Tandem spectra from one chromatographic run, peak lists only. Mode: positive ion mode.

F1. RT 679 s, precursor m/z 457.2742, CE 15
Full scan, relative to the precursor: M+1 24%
Major [over 15%]	184.889; 252.874; 364.393; 457.272; 357.138

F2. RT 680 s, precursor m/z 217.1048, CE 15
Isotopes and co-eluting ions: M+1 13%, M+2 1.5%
Major [over 15%]	126.873; 119.066; 217.103; 140.868; 206.986; 164.037; 205.836; 184.831; 160.964; 147.092; 160.102; 189.126; 135.084; 144.076; 133.075; 169.837; 183.918; 148.112; 190.133; 172.834; 207.118; 110.911

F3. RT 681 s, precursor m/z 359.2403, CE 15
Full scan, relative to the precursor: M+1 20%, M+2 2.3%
Major [over 15%]	359.238; 135.153; 268.699
Minor [up to 15%]	249.984; 119.088; 189.110; 100.999; 158.961; 159.104; 268.301; 206.901; 209.868; 271.184; 164.079; 287.135; 213.199; 214.844; 326.345; 210.108; 221.127; 105.071; 286.241

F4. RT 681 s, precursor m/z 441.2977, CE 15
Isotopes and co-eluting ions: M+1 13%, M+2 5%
Major [over 15%]	441.297; 148.086; 383.469; 375.204; 370.717; 326.684; 359.217; 358.148; 397.757; 325.853; 231.097
Minor [up to 15%]	128.848; 239.031; 342.335; 366.391; 322.177; 156.072; 267.089; 229.086; 423.345; 314.895

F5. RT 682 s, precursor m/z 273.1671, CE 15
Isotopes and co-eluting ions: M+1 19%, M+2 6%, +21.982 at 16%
Major [over 15%]	176.147; 273.166; 245.762; 245.146; 148.108; 214.111; 186.129

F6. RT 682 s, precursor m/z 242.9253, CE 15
Major [over 15%]	148.087; 146.097; 202.134; 101.062; 220.234; 227.093; 144.082; 157.088

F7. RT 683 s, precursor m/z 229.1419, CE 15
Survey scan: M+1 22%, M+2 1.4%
Major [over 15%]	208.837; 110.093; 229.144; 163.120; 183.106; 132.062; 153.186; 131.899; 223.002; 127.162; 132.834; 147.054; 161.083; 183.925; 160.930; 104.103; 155.005; 176.977; 143.074; 114.073; 155.877; 211.969

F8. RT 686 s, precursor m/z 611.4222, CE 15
Major [over 15%]	611.414; 158.968; 355.070; 186.898; 267.001; 206.891; 222.080; 381.128; 273.176; 406.842
Minor [up to 15%]	255.234; 490.046; 225.112; 268.977; 359.124; 400.978; 356.067; 545.715; 369.227

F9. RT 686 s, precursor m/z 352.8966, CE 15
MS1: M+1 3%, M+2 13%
Major [over 15%]	186.088; 311.223; 103.078; 149.019; 222.907; 309.018; 335.217

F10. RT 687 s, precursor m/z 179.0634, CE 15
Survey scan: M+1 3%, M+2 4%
Major [over 15%]	135.013; 136.024; 107.086; 155.102; 127.056; 137.022; 160.116; 149.109; 152.066

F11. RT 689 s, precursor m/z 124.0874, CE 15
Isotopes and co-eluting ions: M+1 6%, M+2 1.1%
Major [over 15%]	124.089

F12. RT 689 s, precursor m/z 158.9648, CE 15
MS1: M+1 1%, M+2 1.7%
Major [over 15%]	125.913; 134.095; 157.089; 131.061; 155.935; 115.055; 119.061

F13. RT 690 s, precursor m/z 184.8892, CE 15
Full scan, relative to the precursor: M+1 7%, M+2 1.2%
Major [over 15%]	111.813; 183.083; 183.307; 144.775; 116.054; 162.468

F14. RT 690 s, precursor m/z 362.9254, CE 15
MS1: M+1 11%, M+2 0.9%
Major [over 15%]	287.171; 129.072; 248.167; 324.160; 328.831; 107.987; 251.891; 349.097; 184.980; 346.190; 361.181; 131.037; 321.131

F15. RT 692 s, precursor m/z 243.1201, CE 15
Major [over 15%]	124.089; 191.198; 231.155; 188.929; 227.931; 201.039; 192.222; 216.160; 221.009; 221.032; 143.029; 133.992; 216.256; 176.082; 184.852; 191.202; 228.073; 141.827; 155.066; 201.073; 132.853; 110.047

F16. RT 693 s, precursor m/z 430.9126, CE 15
Major [over 15%]	271.029; 109.100; 423.991; 402.149; 358.249; 161.015; 252.122; 312.300; 184.886; 215.080; 389.313

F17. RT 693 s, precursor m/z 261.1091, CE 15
Major [over 15%]	122.096; 176.112; 189.093; 244.018; 121.090; 206.142; 204.077; 246.129; 146.095; 150.091; 128.956; 147.097

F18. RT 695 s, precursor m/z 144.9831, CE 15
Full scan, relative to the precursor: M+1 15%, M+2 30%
Major [over 15%]	107.047

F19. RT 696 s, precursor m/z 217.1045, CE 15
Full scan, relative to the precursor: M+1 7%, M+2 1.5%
Major [over 15%]	217.107; 141.073; 136.115; 100.930; 144.081; 192.001; 154.196; 197.961; 211.792; 115.055; 201.831; 203.121; 165.025; 213.205; 111.091; 123.081; 143.062; 158.087; 178.919; 205.091; 131.866; 175.164

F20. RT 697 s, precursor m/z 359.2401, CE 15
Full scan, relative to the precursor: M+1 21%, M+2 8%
Major [over 15%]	359.241
Minor [up to 15%]	319.838; 304.379; 313.198; 212.128; 186.868; 289.026; 179.024; 172.949; 246.078; 317.146; 119.086; 344.187; 178.942; 251.096; 293.015

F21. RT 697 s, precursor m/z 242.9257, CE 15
Major [over 15%]	174.100; 173.080; 172.112; 183.120; 212.143; 107.063; 135.092; 105.047; 214.120; 198.127; 201.126; 160.103; 124.088; 155.073; 148.087

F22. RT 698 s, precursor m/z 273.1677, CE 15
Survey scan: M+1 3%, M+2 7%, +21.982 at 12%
Major [over 15%]	273.167; 217.106; 108.057; 258.157; 107.072; 230.145; 122.992; 131.086; 242.185

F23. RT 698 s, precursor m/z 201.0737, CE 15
Major [over 15%]	147.069; 154.069; 101.041; 118.851; 185.120; 175.126; 106.127

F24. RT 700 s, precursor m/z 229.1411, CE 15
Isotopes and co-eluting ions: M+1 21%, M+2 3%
Major [over 15%]	199.826; 109.845; 131.920; 133.075; 209.753; 210.967; 175.861; 199.116; 136.003; 138.134; 174.129; 103.052; 131.978; 206.188; 220.155; 122.121; 139.011; 198.084; 186.237; 106.138; 154.029; 160.887

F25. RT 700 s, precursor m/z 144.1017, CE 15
Major [over 15%]	106.054; 105.043; 116.066; 115.055

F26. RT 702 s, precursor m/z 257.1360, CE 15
Major [over 15%]	135.082; 173.068; 143.072; 156.045; 186.124; 197.048; 200.124; 151.054; 189.114

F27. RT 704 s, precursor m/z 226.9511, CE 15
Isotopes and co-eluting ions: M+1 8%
Major [over 15%]	201.064; 134.097; 184.088; 212.063; 189.109; 131.084; 172.835; 141.071; 197.035

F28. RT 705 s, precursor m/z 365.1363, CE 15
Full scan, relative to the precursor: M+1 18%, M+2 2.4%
Major [over 15%]	365.134; 365.141; 244.100; 275.705; 150.061; 162.066; 142.938; 184.891

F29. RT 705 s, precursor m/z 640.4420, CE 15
Major [over 15%]	640.439; 310.838; 430.913
Minor [up to 15%]	389.848; 326.106; 200.959; 231.094; 254.814; 575.561; 610.074; 232.895; 174.935; 438.983; 450.871

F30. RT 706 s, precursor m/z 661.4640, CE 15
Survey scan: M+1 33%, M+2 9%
Major [over 15%]	495.263; 252.876; 388.847; 184.891; 569.559; 251.043; 117.092; 420.914; 341.155; 292.962; 352.905; 506.133; 387.470; 252.883

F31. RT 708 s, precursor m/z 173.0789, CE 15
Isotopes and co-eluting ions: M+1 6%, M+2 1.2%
Major [over 15%]	107.862; 130.066; 169.821; 144.082; 160.113; 160.890; 113.889; 158.092; 135.093; 131.048; 145.090

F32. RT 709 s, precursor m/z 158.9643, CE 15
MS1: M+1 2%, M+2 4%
Major [over 15%]	147.085; 156.086; 115.054; 147.098; 142.065; 157.004

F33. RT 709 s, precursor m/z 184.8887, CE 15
Major [over 15%]	184.095

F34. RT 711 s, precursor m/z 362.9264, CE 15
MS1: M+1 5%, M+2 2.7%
Major [over 15%]	328.897; 240.809; 299.749; 240.018; 278.769; 236.760; 115.838; 327.326; 250.284; 166.160; 187.920; 245.771; 208.952; 338.050; 358.987; 227.032; 277.791; 283.036; 319.027; 321.854; 217.999; 102.918

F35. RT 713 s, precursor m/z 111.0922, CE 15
Major [over 15%]	110.071

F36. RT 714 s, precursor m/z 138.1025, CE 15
Major [over 15%]	109.077

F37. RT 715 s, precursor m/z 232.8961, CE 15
Major [over 15%]	148.116; 161.121; 115.056; 120.081; 176.103; 229.197; 174.131; 174.090; 107.073; 174.125; 135.090; 121.076; 144.081; 151.181

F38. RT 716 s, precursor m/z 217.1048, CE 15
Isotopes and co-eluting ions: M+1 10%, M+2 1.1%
Major [over 15%]	111.959; 148.089; 157.058; 212.881; 134.051; 143.063; 107.952; 141.037; 162.070; 217.104; 156.096; 163.100; 166.908; 175.049; 174.217; 109.878; 173.954; 181.100; 191.090; 131.983; 175.157; 163.028

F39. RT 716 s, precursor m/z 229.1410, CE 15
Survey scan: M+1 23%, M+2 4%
Major [over 15%]	229.141; 170.797; 201.121; 185.112; 148.057; 169.092; 185.104; 188.143; 174.127; 197.075; 212.119; 161.154

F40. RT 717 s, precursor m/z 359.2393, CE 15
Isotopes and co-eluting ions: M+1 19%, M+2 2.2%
Major [over 15%]	359.239
Minor [up to 15%]	241.254; 294.936; 288.348; 190.795; 203.087

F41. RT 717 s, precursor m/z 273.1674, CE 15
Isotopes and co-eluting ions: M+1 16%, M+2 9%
Major [over 15%]	273.164; 273.170; 132.083; 196.878; 216.083; 155.089; 177.830; 200.855; 231.144; 234.152; 149.093; 230.143; 266.855

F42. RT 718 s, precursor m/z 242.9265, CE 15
Major [over 15%]	124.085; 135.095; 115.055; 198.130; 197.095; 146.046; 217.133; 184.082; 121.087; 124.090

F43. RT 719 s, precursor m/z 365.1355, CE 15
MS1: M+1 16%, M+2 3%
Major [over 15%]	101.973; 310.743; 356.936; 151.037; 140.111; 189.934; 248.301; 345.378; 350.331; 160.035; 362.193; 272.852; 256.713; 272.088; 255.182; 345.054; 104.141; 267.711; 290.934; 336.302; 341.265; 231.043

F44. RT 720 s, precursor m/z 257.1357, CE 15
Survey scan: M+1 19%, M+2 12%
Major [over 15%]	201.123; 202.132; 130.063; 183.189; 217.147; 247.963; 218.134; 154.065; 257.134

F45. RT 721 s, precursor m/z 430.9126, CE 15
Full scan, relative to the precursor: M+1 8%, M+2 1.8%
Major [over 15%]	398.698; 239.082; 429.277; 400.693; 410.850; 282.139; 409.779; 249.052; 322.113; 158.967; 158.961

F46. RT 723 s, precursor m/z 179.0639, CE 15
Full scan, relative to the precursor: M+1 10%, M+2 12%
Major [over 15%]	163.033; 136.021; 137.083; 109.101; 108.007; 151.064; 120.081; 148.087; 152.063; 179.063; 163.029

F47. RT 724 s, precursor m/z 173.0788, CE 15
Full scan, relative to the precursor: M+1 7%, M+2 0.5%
Major [over 15%]	158.096; 161.999; 109.141; 173.079; 159.091; 115.979; 122.160; 135.095; 164.900; 126.153; 133.097; 161.855; 149.822; 151.905; 169.862; 145.090; 126.085; 144.831; 148.086; 134.060

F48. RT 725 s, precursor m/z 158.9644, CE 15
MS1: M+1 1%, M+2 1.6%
Major [over 15%]	130.066; 116.062; 142.066; 122.078; 132.066; 123.080

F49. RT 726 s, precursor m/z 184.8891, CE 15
Major [over 15%]	177.044; 128.063; 168.084; 142.163; 153.048; 165.069; 171.082

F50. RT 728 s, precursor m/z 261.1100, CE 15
Major [over 15%]	161.070; 233.103; 207.032; 201.123; 170.114; 234.129

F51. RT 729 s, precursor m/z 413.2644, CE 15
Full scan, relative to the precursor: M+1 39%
Major [over 15%]	272.135; 121.065; 143.938; 118.971; 342.136; 349.017; 272.784

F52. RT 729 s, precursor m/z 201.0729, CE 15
Major [over 15%]	157.089; 163.102; 172.095; 174.104; 185.108; 146.095; 156.066; 159.105; 161.109; 185.117; 144.086

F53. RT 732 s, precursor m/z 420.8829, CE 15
Major [over 15%]	381.294; 357.146; 394.418; 334.203; 142.051; 178.177; 184.891; 271.051; 214.794; 242.850

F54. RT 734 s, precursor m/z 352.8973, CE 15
Major [over 15%]	107.061; 230.150; 216.999; 218.997; 195.119; 311.143; 148.088

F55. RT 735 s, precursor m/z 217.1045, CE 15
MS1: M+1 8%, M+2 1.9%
Major [over 15%]	196.865; 134.136; 167.800; 149.950; 150.173; 211.861; 155.891; 202.072; 161.959; 172.919; 212.892; 125.839; 192.153; 139.110; 133.090; 199.091; 132.909; 160.087; 118.066; 188.178; 126.101; 139.009

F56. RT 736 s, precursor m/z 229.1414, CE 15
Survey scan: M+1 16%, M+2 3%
Major [over 15%]	159.108; 148.089; 158.097; 119.042; 148.116; 147.094; 229.139; 229.144; 160.101; 201.047; 174.129; 200.117; 205.893; 215.130; 144.082; 132.070

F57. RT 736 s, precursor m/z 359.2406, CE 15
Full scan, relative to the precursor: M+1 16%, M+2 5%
Major [over 15%]	359.241
Minor [up to 15%]	278.004; 273.145; 302.206; 217.218; 320.194; 109.099; 331.113; 349.776; 256.736; 278.745; 335.129

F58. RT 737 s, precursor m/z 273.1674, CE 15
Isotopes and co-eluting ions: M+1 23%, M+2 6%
Major [over 15%]	273.167; 130.065; 215.102; 232.205; 229.106; 212.121; 174.110; 173.120; 256.173; 109.103; 111.092; 114.094; 230.140

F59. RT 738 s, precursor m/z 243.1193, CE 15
Major [over 15%]	124.091; 229.143; 189.056; 131.073; 132.083; 159.106; 198.065; 202.107; 148.002; 172.113; 167.099

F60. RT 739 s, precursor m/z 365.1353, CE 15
Major [over 15%]	233.113; 350.196; 104.963; 321.145; 308.677; 213.002; 243.101; 199.095; 262.749; 322.159; 306.139; 315.300; 338.415; 195.184; 253.046; 199.113; 337.315

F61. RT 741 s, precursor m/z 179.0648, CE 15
Major [over 15%]	136.022; 179.068; 128.060; 166.081; 179.062; 151.099; 165.041
Minor [up to 15%]	146.093; 135.092; 137.024; 163.099; 138.019; 138.070

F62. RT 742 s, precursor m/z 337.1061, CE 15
Major [over 15%]	221.025; 149.086; 251.078; 257.176; 249.149; 198.099

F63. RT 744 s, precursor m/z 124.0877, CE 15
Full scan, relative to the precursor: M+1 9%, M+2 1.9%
Major [over 15%]	116.003; 109.039; 124.085

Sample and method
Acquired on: Waters SYNAPT G2-S
